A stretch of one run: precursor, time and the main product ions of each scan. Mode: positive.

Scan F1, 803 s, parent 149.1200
121.028 | 10%,
73.065 | 100%,
59.049 | 35%,
53.043 | 5%,
50.935 | 5%

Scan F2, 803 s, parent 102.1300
102.128 | 100%,
74.096 | 14%,
59.060 | 18%,
58.065 | 4%,
57.987 | 2%

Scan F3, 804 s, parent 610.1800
400.987 | 5%,
356.071 | 10%,
355.069 | 83%,
299.061 | 22%,
286.008 | 5%,
285.009 | 78%,
282.051 | 6%,
281.050 | 44%,
268.978 | 28%,
266.999 | 4%,
249.218 | 4%,
239.096 | 19%,
221.084 | 100%,
149.045 | 36%,
131.926 | 5%,
106.992 | 4%,
102.071 | 5%,
91.057 | 8%,
79.983 | 4%,
73.047 | 88%,
59.928 | 3%,
52.072 | 3%

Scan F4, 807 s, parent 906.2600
400.984 | 7%,
360.029 | 5%,
359.027 | 54%,
355.069 | 57%,
344.975 | 6%,
342.016 | 6%,
341.017 | 90%,
299.062 | 43%,
285.009 | 50%,
282.052 | 6%,
281.050 | 63%,
268.977 | 18%,
239.095 | 35%,
227.023 | 14%,
225.043 | 33%,
222.085 | 7%,
221.084 | 100%,
209.011 | 7%,
167.055 | 6%,
149.045 | 79%,
91.057 | 5%,
73.047 | 81%

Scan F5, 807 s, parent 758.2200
511.784 | 8%,
359.028 | 23%,
355.071 | 11%,
344.977 | 13%,
341.018 | 40%,
326.965 | 6%,
299.061 | 46%,
285.010 | 10%,
282.053 | 9%,
281.051 | 100%,
253.764 | 7%,
239.095 | 11%,
226.042 | 7%,
225.044 | 25%,
221.084 | 65%,
217.216 | 6%,
167.054 | 8%,
149.045 | 96%,
73.047 | 57%,
68.913 | 6%

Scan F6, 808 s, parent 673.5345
328.266 | 9%,
304.230 | 10%,
286.219 | 21%,
117.073 | 30%,
93.037 | 6%,
89.042 | 4%,
75.026 | 100%

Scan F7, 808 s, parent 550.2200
299.062 | 11%,
295.103 | 5%,
281.051 | 19%,
239.095 | 19%,
227.022 | 10%,
225.043 | 34%,
222.085 | 10%,
221.084 | 100%,
209.012 | 10%,
207.032 | 3%,
167.055 | 5%,
149.045 | 39%,
73.047 | 14%

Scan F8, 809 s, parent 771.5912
659.930 | 3%,
561.623 | 3%,
512.126 | 3%,
361.240 | 11%,
360.281 | 5%,
360.238 | 100%,
328.266 | 15%,
286.219 | 9%,
149.045 | 46%,
75.026 | 5%

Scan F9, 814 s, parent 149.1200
121.028 | 13%,
73.065 | 100%,
59.049 | 58%,
52.050 | 5%

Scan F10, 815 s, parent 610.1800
362.953 | 9%,
355.069 | 86%,
299.060 | 11%,
285.009 | 82%,
281.050 | 58%,
279.254 | 9%,
268.979 | 48%,
239.095 | 17%,
233.973 | 7%,
233.006 | 9%,
221.084 | 86%,
149.045 | 63%,
91.057 | 8%,
79.946 | 8%,
73.047 | 100%,
61.064 | 7%

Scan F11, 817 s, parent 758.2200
415.035 | 3%,
359.027 | 20%,
355.069 | 12%,
344.976 | 11%,
341.017 | 36%,
326.966 | 4%,
300.063 | 4%,
299.061 | 53%,
285.010 | 11%,
282.052 | 14%,
281.051 | 100%,
239.094 | 5%,
225.043 | 18%,
221.084 | 49%,
167.055 | 9%,
149.045 | 76%,
73.047 | 49%

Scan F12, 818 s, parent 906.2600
359.027 | 38%,
356.070 | 11%,
355.069 | 50%,
344.976 | 9%,
342.017 | 11%,
341.017 | 76%,
299.061 | 34%,
286.011 | 7%,
285.009 | 45%,
282.052 | 7%,
281.051 | 56%,
268.979 | 20%,
239.095 | 20%,
227.022 | 9%,
225.043 | 37%,
222.085 | 8%,
221.084 | 100%,
209.012 | 9%,
167.056 | 11%,
149.045 | 63%,
91.057 | 10%,
73.047 | 82%

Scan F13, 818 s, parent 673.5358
328.266 | 9%,
304.229 | 11%,
286.219 | 17%,
117.073 | 31%,
93.036 | 6%,
89.042 | 4%,
75.026 | 100%

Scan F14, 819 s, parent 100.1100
100.112 | 28%,
83.085 | 18%,
60.044 | 6%,
59.061 | 100%,
55.054 | 4%

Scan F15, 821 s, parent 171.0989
171.099 | 100%,
89.071 | 14%,
72.044 | 8%,
65.911 | 7%,
63.958 | 6%

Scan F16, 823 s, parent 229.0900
181.845 | 100%,
134.885 | 84%,
90.926 | 76%

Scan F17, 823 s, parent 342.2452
302.143 | 5%,
301.141 | 44%,
226.180 | 5%,
153.138 | 4%,
152.820 | 3%,
117.073 | 19%,
75.026 | 100%

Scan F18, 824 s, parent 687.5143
328.266 | 6%,
304.231 | 8%,
286.220 | 15%,
226.180 | 11%,
117.073 | 37%,
93.037 | 4%,
75.026 | 100%

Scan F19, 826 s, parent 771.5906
745.806 | 4%,
701.926 | 5%,
506.898 | 4%,
361.240 | 13%,
360.237 | 100%,
328.266 | 22%,
320.752 | 4%,
286.219 | 14%,
224.770 | 4%,
167.055 | 6%,
149.045 | 62%,
75.026 | 6%

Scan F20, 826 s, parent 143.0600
143.063 | 100%,
69.044 | 37%,
62.987 | 7%,
59.035 | 6%

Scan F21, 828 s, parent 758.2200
415.038 | 6%,
359.027 | 19%,
355.068 | 11%,
344.975 | 14%,
341.017 | 33%,
326.965 | 8%,
300.061 | 7%,
299.061 | 55%,
285.009 | 11%,
282.051 | 13%,
281.050 | 100%,
268.978 | 7%,
239.094 | 12%,
227.022 | 7%,
225.042 | 25%,
222.085 | 5%,
221.084 | 53%,
209.011 | 8%,
167.055 | 9%,
149.045 | 84%,
91.057 | 6%,
73.047 | 55%

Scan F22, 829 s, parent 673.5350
328.267 | 9%,
304.230 | 10%,
286.219 | 18%,
117.073 | 31%,
93.036 | 7%,
89.042 | 3%,
75.026 | 100%

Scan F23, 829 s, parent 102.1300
102.128 | 100%,
74.096 | 11%,
59.061 | 24%

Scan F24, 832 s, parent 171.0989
171.099 | 100%,
89.071 | 10%,
72.045 | 6%,
64.081 | 7%

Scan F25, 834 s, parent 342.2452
302.145 | 3%,
301.141 | 41%,
243.996 | 3%,
117.073 | 25%,
93.037 | 5%,
79.989 | 3%,
75.026 | 100%

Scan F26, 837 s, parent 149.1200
121.028 | 6%,
105.033 | 7%,
100.865 | 5%,
73.065 | 100%,
67.919 | 5%,
63.938 | 4%,
59.049 | 55%

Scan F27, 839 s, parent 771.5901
361.241 | 10%,
360.237 | 100%,
328.265 | 18%,
286.219 | 10%,
167.055 | 3%,
149.045 | 45%,
75.026 | 4%

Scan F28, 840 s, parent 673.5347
328.266 | 10%,
304.230 | 10%,
286.219 | 19%,
117.073 | 30%,
93.036 | 8%,
89.042 | 3%,
75.026 | 100%

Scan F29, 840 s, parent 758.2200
415.038 | 5%,
359.027 | 24%,
355.069 | 12%,
344.975 | 13%,
342.015 | 5%,
341.017 | 37%,
326.964 | 7%,
324.984 | 5%,
300.062 | 6%,
299.061 | 53%,
285.009 | 13%,
282.051 | 11%,
281.050 | 100%,
268.977 | 6%,
239.094 | 14%,
227.022 | 7%,
225.042 | 24%,
221.084 | 51%,
209.012 | 9%,
167.055 | 10%,
149.045 | 82%,
73.047 | 58%

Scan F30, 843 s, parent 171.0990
171.099 | 100%,
165.201 | 7%,
162.887 | 7%,
91.126 | 6%,
89.071 | 15%,
61.075 | 5%

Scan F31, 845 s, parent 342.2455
302.145 | 8%,
301.141 | 57%,
250.757 | 5%,
212.986 | 5%,
182.190 | 6%,
117.073 | 10%,
93.037 | 7%,
75.026 | 100%,
70.051 | 4%

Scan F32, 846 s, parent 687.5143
492.490 | 4%,
418.376 | 4%,
337.280 | 4%,
328.264 | 5%,
286.220 | 13%,
226.179 | 13%,
140.835 | 3%,
117.073 | 40%,
113.861 | 3%,
93.037 | 4%,
75.026 | 100%

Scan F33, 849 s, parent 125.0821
125.082 | 100%,
67.934 | 6%

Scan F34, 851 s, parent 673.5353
328.264 | 9%,
304.230 | 12%,
286.219 | 19%,
117.073 | 32%,
93.037 | 6%,
89.041 | 3%,
75.026 | 100%

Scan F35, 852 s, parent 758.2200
415.034 | 6%,
359.028 | 21%,
355.069 | 13%,
344.976 | 15%,
342.018 | 6%,
341.017 | 35%,
326.964 | 7%,
300.061 | 6%,
299.061 | 51%,
285.009 | 12%,
282.051 | 13%,
281.051 | 100%,
268.976 | 6%,
239.095 | 11%,
227.022 | 9%,
225.043 | 24%,
221.084 | 54%,
209.011 | 7%,
167.055 | 9%,
149.045 | 74%,
91.057 | 6%,
73.047 | 57%

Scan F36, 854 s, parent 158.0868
158.086 | 6%,
117.959 | 100%,
115.964 | 68%,
102.091 | 5%,
99.949 | 4%,
90.977 | 3%,
80.002 | 3%,
76.933 | 27%,
75.026 | 6%,
74.937 | 18%,
64.061 | 3%

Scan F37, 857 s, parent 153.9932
140.975 | 21%,
135.970 | 19%,
125.060 | 7%,
121.956 | 6%,
119.957 | 19%,
118.960 | 6%,
117.959 | 100%,
113.964 | 65%,
112.967 | 65%,
112.018 | 6%,
101.011 | 41%,
100.957 | 9%,
96.010 | 7%,
92.006 | 24%,
90.001 | 11%,
89.002 | 51%,
84.994 | 14%,
80.995 | 12%,
79.997 | 48%,
72.937 | 26%,
71.940 | 46%,
70.991 | 7%

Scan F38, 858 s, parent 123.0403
86.026 | 5%,
79.018 | 34%,
77.020 | 8%,
70.980 | 3%,
70.013 | 100%,
61.007 | 94%,
56.965 | 42%

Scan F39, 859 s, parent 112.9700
102.955 | 10%,
100.957 | 17%,
90.001 | 11%,
89.002 | 100%,
81.996 | 19%,
79.997 | 47%,
79.054 | 11%,
71.940 | 13%

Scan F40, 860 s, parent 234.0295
222.151 | 6%,
217.107 | 100%,
189.021 | 11%,
188.024 | 9%,
177.044 | 12%,
173.081 | 39%,
163.006 | 6%,
162.970 | 24%,
162.008 | 10%,
155.070 | 35%,
139.988 | 6%,
113.964 | 5%,
111.044 | 10%,
110.105 | 6%,
107.959 | 6%,
64.070 | 5%,
57.070 | 4%

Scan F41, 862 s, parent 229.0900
214.061 | 10%,
213.054 | 12%,
211.074 | 9%,
175.039 | 7%,
163.965 | 10%,
147.952 | 29%,
146.956 | 18%,
145.954 | 98%,
143.981 | 7%,
142.992 | 8%,
141.983 | 21%,
137.964 | 8%,
129.971 | 8%,
121.973 | 13%,
119.975 | 43%,
118.949 | 7%,
117.960 | 18%,
116.952 | 29%,
103.962 | 31%,
102.965 | 8%,
101.965 | 100%,
100.957 | 27%

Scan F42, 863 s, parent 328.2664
286.219 | 16%,
264.873 | 13%,
263.874 | 12%,
246.862 | 36%,
245.864 | 22%,
236.877 | 11%,
235.881 | 9%,
218.867 | 16%,
217.870 | 7%,
208.883 | 8%,
207.886 | 8%,
190.873 | 9%,
189.876 | 8%,
117.073 | 12%,
98.984 | 16%,
93.036 | 10%,
75.026 | 100%

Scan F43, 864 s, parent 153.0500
140.975 | 19%,
138.980 | 20%,
135.970 | 14%,
133.974 | 19%,
125.060 | 15%,
123.044 | 19%,
119.957 | 9%,
117.959 | 74%,
115.964 | 100%,
112.967 | 36%,
111.968 | 17%,
101.011 | 24%,
100.014 | 31%,
92.006 | 16%,
91.009 | 23%,
89.002 | 36%,
88.004 | 47%,
83.997 | 12%,
79.997 | 42%,
78.999 | 54%,
73.065 | 10%,
71.940 | 22%

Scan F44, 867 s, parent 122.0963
122.096 | 3%,
86.026 | 5%,
79.018 | 23%,
77.020 | 7%,
70.013 | 93%,
61.007 | 100%,
56.965 | 39%

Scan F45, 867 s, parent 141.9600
100.957 | 3%,
79.018 | 42%,
77.020 | 4%,
70.013 | 100%,
61.007 | 85%,
56.965 | 11%

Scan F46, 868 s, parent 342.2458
301.139 | 60%,
279.056 | 7%,
221.978 | 6%,
178.965 | 6%,
163.075 | 30%,
147.856 | 7%,
145.016 | 8%,
117.073 | 6%,
112.994 | 6%,
105.033 | 10%,
75.026 | 100%

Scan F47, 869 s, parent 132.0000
129.980 | 4%,
127.979 | 3%,
127.964 | 5%,
117.959 | 48%,
115.964 | 100%,
114.966 | 10%,
113.964 | 47%,
100.957 | 4%,
100.014 | 3%,
98.961 | 8%,
95.012 | 7%,
89.002 | 24%,
88.004 | 46%,
87.004 | 4%,
86.007 | 3%,
84.994 | 3%,
83.997 | 6%,
79.997 | 19%,
78.999 | 40%,
77.999 | 4%,
75.026 | 7%,
72.937 | 10%

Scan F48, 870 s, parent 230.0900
230.089 | 53%,
175.039 | 100%

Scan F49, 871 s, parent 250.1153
232.105 | 27%,
231.101 | 100%,
226.922 | 7%,
224.927 | 3%,
208.912 | 8%,
206.917 | 4%,
175.039 | 17%,
162.099 | 13%,
161.096 | 58%,
160.125 | 4%,
149.023 | 7%,
120.057 | 5%,
118.078 | 17%

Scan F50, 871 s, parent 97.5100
94.952 | 12%,
90.948 | 23%,
87.004 | 29%,
82.997 | 16%,
77.998 | 26%,
72.937 | 100%,
64.032 | 12%,
56.965 | 76%,
56.050 | 84%

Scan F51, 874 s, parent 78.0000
63.998 | 100%,
61.822 | 10%,
61.011 | 18%,
56.965 | 14%,
52.744 | 8%,
52.364 | 9%

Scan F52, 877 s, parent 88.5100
72.044 | 28%,
70.065 | 100%,
69.943 | 23%,
61.028 | 22%

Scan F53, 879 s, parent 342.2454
301.141 | 69%,
297.784 | 7%,
283.136 | 8%,
261.042 | 9%,
235.063 | 8%,
163.075 | 13%,
137.059 | 11%,
134.130 | 8%,
117.073 | 7%,
114.092 | 7%,
106.937 | 6%,
105.034 | 16%,
75.026 | 100%

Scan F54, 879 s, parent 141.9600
113.963 | 15%,
102.013 | 5%,
100.957 | 4%,
97.969 | 6%,
86.026 | 5%,
79.018 | 42%,
77.020 | 4%,
72.937 | 4%,
70.013 | 100%,
61.007 | 89%,
56.965 | 10%,
56.942 | 6%

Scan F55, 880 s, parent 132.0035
127.979 | 10%,
127.964 | 4%,
117.959 | 45%,
115.964 | 97%,
114.966 | 23%,
113.964 | 100%,
100.957 | 4%,
98.961 | 7%,
95.012 | 4%,
90.948 | 4%,
90.009 | 4%,
89.002 | 24%,
88.004 | 44%,
87.004 | 7%,
84.995 | 4%,
83.997 | 5%,
79.997 | 18%,
78.999 | 39%,
77.999 | 8%,
75.026 | 11%,
73.065 | 4%,
72.937 | 37%

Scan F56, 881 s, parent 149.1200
145.017 | 10%,
132.004 | 23%,
131.049 | 13%,
130.966 | 4%,
122.019 | 8%,
121.028 | 20%,
113.964 | 5%,
111.968 | 4%,
105.039 | 17%,
105.033 | 5%,
104.008 | 11%,
103.054 | 4%,
96.033 | 35%,
91.023 | 6%,
87.028 | 13%,
82.017 | 8%,
74.068 | 3%,
73.065 | 100%,
59.049 | 48%

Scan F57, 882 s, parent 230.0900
230.089 | 72%,
211.074 | 3%,
189.021 | 5%,
175.039 | 100%

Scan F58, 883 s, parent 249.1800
232.104 | 13%,
231.101 | 100%,
230.089 | 5%,
226.922 | 5%,
208.912 | 6%,
203.036 | 3%,
176.119 | 5%,
175.038 | 9%,
162.098 | 5%,
161.096 | 62%,
160.125 | 5%,
118.077 | 16%

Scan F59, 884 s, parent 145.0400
136.035 | 4%,
131.962 | 5%,
122.019 | 39%,
121.966 | 33%,
104.009 | 41%,
103.955 | 100%,
100.076 | 15%,
84.960 | 8%,
72.009 | 6%,
63.004 | 5%,
62.929 | 16%

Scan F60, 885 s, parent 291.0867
291.086 | 7%,
245.082 | 13%,
231.101 | 9%,
226.924 | 61%,
208.912 | 60%,
168.896 | 6%,
157.083 | 100%,
144.996 | 6%,
119.120 | 7%,
115.959 | 16%,
80.091 | 6%

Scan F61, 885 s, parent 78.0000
73.671 | 9%,
73.006 | 9%,
63.998 | 100%,
63.949 | 9%,
61.011 | 20%,
59.093 | 11%,
56.965 | 11%

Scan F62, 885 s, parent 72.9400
68.505 | 100%,
53.922 | 90%,
53.186 | 99%,
51.061 | 80%

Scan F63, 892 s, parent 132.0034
129.980 | 3%,
127.979 | 7%,
117.959 | 37%,
115.964 | 79%,
114.966 | 18%,
113.964 | 100%,
99.013 | 4%,
98.961 | 7%,
95.012 | 5%,
90.948 | 6%,
89.002 | 21%,
88.004 | 43%,
87.044 | 4%,
87.004 | 7%,
83.997 | 6%,
79.997 | 16%,
78.999 | 32%,
77.999 | 5%,
75.026 | 13%,
73.065 | 6%,
72.937 | 54%,
70.013 | 5%

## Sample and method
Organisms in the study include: Bacteria, Fungi
Acquired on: Q Exactive Plus
Preparation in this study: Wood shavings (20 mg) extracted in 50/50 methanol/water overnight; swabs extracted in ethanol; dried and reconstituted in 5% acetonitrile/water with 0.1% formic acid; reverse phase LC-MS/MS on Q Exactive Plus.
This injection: material: wood shavings extract; method: reverse phase LC-MS/MS, Q Exactive Plus; extract: 50% methanol soak
Title: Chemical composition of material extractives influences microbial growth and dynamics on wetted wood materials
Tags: metabolomics, built environment, wood
